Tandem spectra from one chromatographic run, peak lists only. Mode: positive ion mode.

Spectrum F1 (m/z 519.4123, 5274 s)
mz | Relative
:--- | :---
502.3988 | 247
501.4059 | 1000
461.4009 | 144
459.4031 | 276
457.3547 | 111
445.2342 | 186
431.3486 | 110
387.2343 | 101
313.1801 | 110
255.1945 | 95

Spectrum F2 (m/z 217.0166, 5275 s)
mz | Relative
:--- | :---
200.0925 | 194
199.0688 | 828
189.1935 | 151
175.9174 | 213
175.0992 | 125
173.0750 | 317
161.1017 | 146
157.9364 | 217
156.9957 | 1000
155.0765 | 533

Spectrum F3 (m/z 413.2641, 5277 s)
mz | Relative
:--- | :---
396.3671 | 178
395.3564 | 662
371.0005 | 441
355.1792 | 152
353.2071 | 142
325.2371 | 145
301.1776 | 1000
283.1202 | 125
269.2152 | 283
255.1241 | 311

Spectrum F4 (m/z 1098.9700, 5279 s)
mz | Relative
:--- | :---
1082.0560 | 104
1081.0062 | 1000
1039.1299 | 103
999.5400 | 52
997.4844 | 73
940.9851 | 57
905.7322 | 52
905.0582 | 831
904.3955 | 177
826.2397 | 54

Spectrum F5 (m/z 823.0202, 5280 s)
mz | Relative
:--- | :---
764.5858 | 294
706.9163 | 308
640.5950 | 569
628.9940 | 145
549.4834 | 219
542.8831 | 265
452.9727 | 1000
353.0409 | 213
184.0722 | 449
146.9809 | 147

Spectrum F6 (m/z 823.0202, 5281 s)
mz | Relative
:--- | :---
805.7101 | 153
804.7568 | 121
764.8234 | 1000
763.6610 | 193
762.4888 | 67
629.0378 | 951
577.5380 | 86
551.6211 | 201
549.4564 | 187
523.6583 | 85

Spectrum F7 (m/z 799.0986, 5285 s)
mz | Relative
:--- | :---
781.6980 | 910
780.6956 | 547
756.6602 | 194
755.5193 | 414
741.6765 | 197
740.6322 | 414
739.6207 | 1000
738.7661 | 185
657.6428 | 166
184.0753 | 184

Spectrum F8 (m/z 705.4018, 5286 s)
mz | Relative
:--- | :---
579.3588 | 103
512.8996 | 57
469.3257 | 209
453.2141 | 104
259.0635 | 1000
195.0981 | 63
185.0756 | 54
184.0724 | 419
181.0828 | 90
123.0414 | 99

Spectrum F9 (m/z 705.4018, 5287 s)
mz | Relative
:--- | :---
687.5473 | 118
686.8234 | 48
645.5689 | 79
579.4377 | 94
573.4243 | 37
469.3076 | 1000
258.9700 | 511
183.9905 | 37

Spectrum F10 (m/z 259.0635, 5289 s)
mz | Relative
:--- | :---
242.2979 | 388
241.2531 | 912
231.2027 | 352
217.0273 | 1000
215.0602 | 180
199.1043 | 252
189.1998 | 214
163.0668 | 162
156.9064 | 311
147.0213 | 151

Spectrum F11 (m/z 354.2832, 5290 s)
mz | Relative
:--- | :---
337.2061 | 309
336.4099 | 74
175.0523 | 719
103.0731 | 1000

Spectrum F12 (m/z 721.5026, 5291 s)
mz | Relative
:--- | :---
703.7050 | 1000
703.0496 | 329
661.4712 | 525
647.5720 | 258
636.3256 | 215
623.4880 | 289
597.5745 | 287
591.4106 | 212
533.4281 | 239
184.0475 | 193

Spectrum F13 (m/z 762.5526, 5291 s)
mz | Relative
:--- | :---
551.3255 | 92
495.2631 | 174
439.2007 | 31
185.0756 | 44
184.0722 | 1000
124.9992 | 50
100.1117 | 714

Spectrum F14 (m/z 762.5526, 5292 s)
mz | Relative
:--- | :---
745.7777 | 33
744.6580 | 106
702.5431 | 33
663.4910 | 1000
607.4026 | 87
577.4791 | 41
183.9823 | 179

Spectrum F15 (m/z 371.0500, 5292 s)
mz | Relative
:--- | :---
371.0526 | 60
353.0415 | 41
329.0057 | 112
310.9953 | 101
268.9482 | 82
195.0348 | 1000
116.9674 | 141

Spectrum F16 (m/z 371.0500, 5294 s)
mz | Relative
:--- | :---
355.1122 | 672
353.2012 | 546
352.2305 | 128
329.0007 | 1000
310.9257 | 280
259.2255 | 996
241.1511 | 302
195.0198 | 256
147.0278 | 230
129.0150 | 282

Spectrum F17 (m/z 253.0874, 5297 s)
mz | Relative
:--- | :---
235.2126 | 590
217.1115 | 78
210.9742 | 1000
210.1956 | 37
207.1603 | 74
195.0775 | 196
192.9976 | 143
179.2112 | 62
168.9816 | 83
123.1296 | 50

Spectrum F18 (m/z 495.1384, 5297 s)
mz | Relative
:--- | :---
439.2005 | 202
383.1383 | 99
259.0634 | 1000

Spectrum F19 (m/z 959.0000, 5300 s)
mz | Relative
:--- | :---
941.8462 | 417
940.8606 | 1000
901.0109 | 653
898.8527 | 325
841.7002 | 140
840.2535 | 126
812.5923 | 125
784.8153 | 137
637.4351 | 126
619.5447 | 124

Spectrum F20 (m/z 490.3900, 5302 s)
mz | Relative
:--- | :---
481.9391 | 166
473.2684 | 450
472.4123 | 1000
455.1001 | 162
449.9955 | 198
445.1188 | 385
432.4387 | 160
431.2917 | 202
430.3860 | 266
391.3113 | 553

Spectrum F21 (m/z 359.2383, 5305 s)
mz | Relative
:--- | :---
359.2382 | 1000
342.3007 | 262
341.3286 | 641
317.0879 | 115
313.3428 | 71
299.1356 | 291
285.1822 | 153
271.1617 | 136
211.1001 | 154
197.0906 | 125

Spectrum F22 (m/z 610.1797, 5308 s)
mz | Relative
:--- | :---
418.9931 | 161
400.9828 | 271
355.0680 | 842
299.0601 | 384
285.0081 | 1000
283.2617 | 254
281.0500 | 282
239.0935 | 254
221.0831 | 482
149.0441 | 435

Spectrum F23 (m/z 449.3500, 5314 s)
mz | Relative
:--- | :---
431.3413 | 651
431.3217 | 651
389.2227 | 469
150.0260 | 619
149.0229 | 1000
123.1161 | 743
123.0404 | 489
109.1000 | 737
106.8473 | 402
97.1006 | 395

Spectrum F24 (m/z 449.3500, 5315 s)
mz | Relative
:--- | :---
431.3708 | 703
389.2823 | 322
309.2008 | 267
308.1715 | 267
291.1400 | 1000
290.1772 | 773
289.2491 | 365
143.1470 | 132
142.1842 | 605
141.0388 | 596

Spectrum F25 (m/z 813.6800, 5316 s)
mz | Relative
:--- | :---
796.8925 | 46
795.7704 | 387
755.7684 | 90
754.6680 | 86
753.5118 | 117
739.4839 | 50
728.5330 | 47
725.2563 | 44
628.6764 | 317
183.9877 | 1000

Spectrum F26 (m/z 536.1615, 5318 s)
mz | Relative
:--- | :---
476.8675 | 126
417.8551 | 140
415.0345 | 479
359.0267 | 155
344.9744 | 253
299.0602 | 1000
281.0497 | 777
221.0831 | 123
167.0544 | 140
149.0441 | 583

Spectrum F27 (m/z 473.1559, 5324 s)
mz | Relative
:--- | :---
417.2160 | 91
361.1551 | 65
325.1619 | 67
296.9404 | 118
267.1188 | 78
237.0818 | 399
195.0349 | 1000
123.0413 | 57
116.9675 | 210
103.0749 | 133

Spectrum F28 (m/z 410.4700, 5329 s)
mz | Relative
:--- | :---
393.2158 | 451
392.2379 | 623
374.3083 | 87
369.0869 | 113
352.2620 | 92
351.2247 | 149
350.2156 | 208
336.2429 | 102
323.2346 | 89
216.9420 | 1000

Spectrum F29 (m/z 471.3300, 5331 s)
mz | Relative
:--- | :---
454.4535 | 394
453.3646 | 1000
413.2947 | 376
411.2348 | 617
397.2923 | 396
383.2451 | 344
341.2406 | 343
339.3778 | 323
271.3101 | 441
270.2795 | 364

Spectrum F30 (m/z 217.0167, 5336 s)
mz | Relative
:--- | :---
200.0602 | 113
199.1768 | 1000
185.0716 | 122
176.0090 | 282
175.1050 | 496
173.0127 | 694
157.9969 | 398
157.0331 | 873
155.0734 | 256
147.0131 | 124

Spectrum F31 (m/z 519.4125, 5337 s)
mz | Relative
:--- | :---
519.4082 | 649
502.2928 | 142
501.3697 | 1000
461.2255 | 259
459.3155 | 329
457.3998 | 105
445.3158 | 209
431.3653 | 126
387.2498 | 113
313.1755 | 118

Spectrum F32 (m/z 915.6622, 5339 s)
mz | Relative
:--- | :---
897.7734 | 97
855.7360 | 84
470.2456 | 34
469.3051 | 1000

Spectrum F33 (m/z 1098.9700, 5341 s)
mz | Relative
:--- | :---
1082.1329 | 70
1080.9993 | 949
1062.9567 | 63
1054.2465 | 56
1039.7617 | 63
1038.8236 | 174
1011.9583 | 73
904.9542 | 1000
904.2826 | 123
842.5922 | 51

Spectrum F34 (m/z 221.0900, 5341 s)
mz | Relative
:--- | :---
221.0865 | 1000
179.0403 | 206
161.0298 | 553
132.9987 | 53
118.9831 | 957
116.9675 | 82
104.9676 | 107
102.9519 | 44

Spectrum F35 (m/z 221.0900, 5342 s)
mz | Relative
:--- | :---
204.1505 | 169
203.0934 | 1000
192.9845 | 124
179.1118 | 263
178.0496 | 67
177.1275 | 62
175.0612 | 213
164.9992 | 100
163.1768 | 144
161.0737 | 337

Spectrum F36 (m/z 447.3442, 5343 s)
mz | Relative
:--- | :---
307.1806 | 310
289.0717 | 1000
148.9646 | 63
141.0984 | 729
99.0664 | 145
85.1100 | 191

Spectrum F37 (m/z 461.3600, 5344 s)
mz | Relative
:--- | :---
461.3552 | 202
387.1694 | 84
329.1544 | 52
269.1364 | 53
255.1192 | 135
181.0830 | 54
149.0224 | 1000
137.0565 | 58
123.0409 | 37
100.1116 | 79

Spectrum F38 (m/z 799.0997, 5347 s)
mz | Relative
:--- | :---
781.7163 | 1000
780.8667 | 598
763.8726 | 174
755.6415 | 449
741.6989 | 269
740.6298 | 341
739.5737 | 791
738.4369 | 184
711.7477 | 163
604.8070 | 276

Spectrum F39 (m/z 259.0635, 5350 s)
mz | Relative
:--- | :---
242.2301 | 343
241.1877 | 683
216.9828 | 1000
215.0918 | 78
213.1154 | 116
203.1216 | 89
198.9196 | 323
175.0995 | 104
156.9653 | 237
151.0372 | 161

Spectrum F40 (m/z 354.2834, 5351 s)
mz | Relative
:--- | :---
337.1962 | 317
336.3450 | 76
175.0278 | 713
103.0388 | 1000

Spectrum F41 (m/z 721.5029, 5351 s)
mz | Relative
:--- | :---
504.8777 | 42
341.1732 | 44
315.0582 | 44
303.3089 | 48
255.1174 | 49
226.0460 | 43
211.0905 | 45
185.0767 | 149
184.0722 | 1000
123.0408 | 71

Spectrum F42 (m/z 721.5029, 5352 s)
mz | Relative
:--- | :---
704.6943 | 213
703.5891 | 858
663.6794 | 232
661.5546 | 1000
647.5216 | 220
633.5560 | 191
623.6547 | 274
591.4373 | 303
575.5237 | 231
475.4550 | 237

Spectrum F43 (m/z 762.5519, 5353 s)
mz | Relative
:--- | :---
551.3253 | 100
495.2632 | 191
185.0760 | 42
184.0723 | 1000
124.9992 | 49
100.1117 | 767

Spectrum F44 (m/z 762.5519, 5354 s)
mz | Relative
:--- | :---
745.7253 | 59
744.7865 | 71
744.1046 | 34
702.6814 | 36
663.4545 | 1000
607.4103 | 92
577.6671 | 38
183.9974 | 224

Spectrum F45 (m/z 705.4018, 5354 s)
mz | Relative
:--- | :---
579.3585 | 106
469.3263 | 268
453.2151 | 68
311.1812 | 51
259.0636 | 1000
237.1053 | 38
197.0761 | 49
184.0723 | 404
181.0817 | 56
123.0407 | 78

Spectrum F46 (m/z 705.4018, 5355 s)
mz | Relative
:--- | :---
687.6931 | 124
686.8792 | 73
645.5786 | 89
579.3884 | 73
575.3580 | 41
573.4529 | 41
469.9737 | 42
469.3131 | 1000
259.0406 | 591
184.0093 | 52

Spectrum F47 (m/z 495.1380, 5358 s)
mz | Relative
:--- | :---
439.2012 | 187
383.1389 | 93
259.0636 | 1000

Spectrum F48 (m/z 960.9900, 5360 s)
mz | Relative
:--- | :---
943.8685 | 1000
942.7529 | 371
925.8932 | 427
917.6293 | 126
903.0073 | 506
901.7821 | 108
900.7300 | 167
886.6791 | 103
863.6398 | 101
744.5266 | 146

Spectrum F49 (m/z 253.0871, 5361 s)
mz | Relative
:--- | :---
236.1070 | 36
235.1184 | 502
217.1462 | 88
211.0124 | 1000
197.1595 | 34
195.0037 | 195
193.0425 | 159
178.9756 | 45
169.0002 | 65

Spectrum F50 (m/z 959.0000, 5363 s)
mz | Relative
:--- | :---
941.9375 | 369
941.0706 | 1000
923.5920 | 189
911.0791 | 313
900.9590 | 746
899.9283 | 362
898.9385 | 522
828.8887 | 227
796.6665 | 255
765.1837 | 182

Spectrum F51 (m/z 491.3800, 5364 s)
mz | Relative
:--- | :---
483.0325 | 96
474.4196 | 179
473.3539 | 1000
455.3045 | 157
449.9510 | 139
435.2386 | 174
433.3854 | 121
431.2060 | 457
417.2981 | 115
403.2545 | 254

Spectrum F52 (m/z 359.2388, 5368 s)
mz | Relative
:--- | :---
342.2242 | 229
341.2387 | 1000
317.2258 | 140
313.2922 | 138
303.1794 | 164
299.1587 | 242
271.1754 | 259
211.1259 | 133
197.1974 | 135
123.0587 | 159

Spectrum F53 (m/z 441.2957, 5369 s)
mz | Relative
:--- | :---
424.2828 | 459
423.4148 | 1000
381.2340 | 631
367.1168 | 339
353.2024 | 291
315.2050 | 327
311.1825 | 301
309.1862 | 326
283.2504 | 405
269.1764 | 308

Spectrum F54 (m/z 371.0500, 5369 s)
mz | Relative
:--- | :---
371.0530 | 54
353.0421 | 46
329.0059 | 116
310.9955 | 103
268.9486 | 78
195.0349 | 1000
116.9675 | 144

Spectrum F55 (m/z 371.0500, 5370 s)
mz | Relative
:--- | :---
355.0807 | 735
353.1793 | 506
352.3293 | 113
328.9464 | 998
311.0465 | 146
259.1575 | 1000
241.1425 | 355
194.9804 | 186
146.9660 | 260
128.9456 | 314

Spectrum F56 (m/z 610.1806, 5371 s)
mz | Relative
:--- | :---
400.9825 | 275
355.0677 | 927
299.0602 | 437
285.0081 | 1000
283.2616 | 293
281.0497 | 302
266.9973 | 164
239.0932 | 214
221.0830 | 536
149.0440 | 484

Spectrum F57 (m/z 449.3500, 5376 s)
mz | Relative
:--- | :---
431.3762 | 769
389.2931 | 327
309.1874 | 358
308.2233 | 245
291.1691 | 1000
290.2197 | 935
289.2558 | 291
142.0886 | 550
141.0864 | 794
85.1008 | 226

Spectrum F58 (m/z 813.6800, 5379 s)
mz | Relative
:--- | :---
796.7560 | 92
795.8463 | 438
756.2703 | 96
754.7567 | 98
753.6921 | 81
728.6167 | 87
726.6154 | 52
673.6040 | 66
628.5735 | 379
184.0048 | 1000

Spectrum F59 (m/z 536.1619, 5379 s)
mz | Relative
:--- | :---
417.8549 | 195
415.0346 | 132
359.0265 | 125
344.9745 | 369
326.9637 | 103
299.0602 | 1000
281.0497 | 776
221.0829 | 125
167.0546 | 155
149.0440 | 734

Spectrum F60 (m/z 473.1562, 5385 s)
mz | Relative
:--- | :---
361.1574 | 91
296.9411 | 154
267.1183 | 83
255.1186 | 71
237.0820 | 140
209.0771 | 88
195.0348 | 1000
123.0408 | 78
116.9675 | 360
103.0749 | 68

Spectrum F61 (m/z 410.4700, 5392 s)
mz | Relative
:--- | :---
393.2132 | 588
392.2673 | 772
369.1588 | 81
365.3473 | 98
353.1798 | 72
351.1041 | 128
350.1801 | 374
329.2338 | 72
216.9063 | 1000
100.1309 | 78

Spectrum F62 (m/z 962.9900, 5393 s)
mz | Relative
:--- | :---
945.8087 | 941
944.8926 | 790
927.8180 | 820
905.6320 | 193
904.7576 | 792
902.6213 | 1000
878.6415 | 254
756.6353 | 169
661.6056 | 224
501.3215 | 152

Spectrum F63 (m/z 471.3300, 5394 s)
mz | Relative
:--- | :---
454.2099 | 524
453.2621 | 1000
413.2793 | 340
411.1767 | 485
397.2168 | 261
383.1901 | 304
341.1301 | 369
339.1768 | 320
331.1599 | 283
271.2404 | 412

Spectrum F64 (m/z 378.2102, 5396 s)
mz | Relative
:--- | :---
361.2583 | 495
360.2683 | 1000
359.3556 | 229
335.1905 | 126
320.0821 | 158
318.1936 | 313
315.1217 | 138
115.0982 | 128
99.1212 | 162
97.1141 | 172

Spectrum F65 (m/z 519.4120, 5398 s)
mz | Relative
:--- | :---
503.1681 | 153
502.4138 | 245
501.4767 | 1000
500.8601 | 168
483.4459 | 169
461.3685 | 233
459.2895 | 637
445.3450 | 287
313.1902 | 172
255.0748 | 166

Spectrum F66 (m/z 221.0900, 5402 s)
mz | Relative
:--- | :---
221.0866 | 1000
179.0403 | 171
161.0298 | 492
132.9987 | 47
118.9832 | 759
116.9676 | 64
104.9676 | 81
102.9520 | 36

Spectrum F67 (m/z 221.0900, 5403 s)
mz | Relative
:--- | :---
203.1826 | 1000
193.2140 | 101
179.1723 | 157
177.0841 | 106
175.2213 | 241
165.1139 | 160
163.1806 | 162
161.8922 | 116
160.9685 | 341
151.1100 | 113

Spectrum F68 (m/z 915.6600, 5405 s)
mz | Relative
:--- | :---
898.0074 | 79
897.1344 | 47
857.2332 | 42
855.8466 | 39
469.3279 | 1000

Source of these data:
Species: Mus musculus
Mass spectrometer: LTQ Orbitrap Velos
Preparation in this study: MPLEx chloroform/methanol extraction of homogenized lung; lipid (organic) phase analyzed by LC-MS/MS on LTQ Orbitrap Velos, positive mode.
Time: 2 days
Method: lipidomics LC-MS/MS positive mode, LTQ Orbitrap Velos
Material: lung
Data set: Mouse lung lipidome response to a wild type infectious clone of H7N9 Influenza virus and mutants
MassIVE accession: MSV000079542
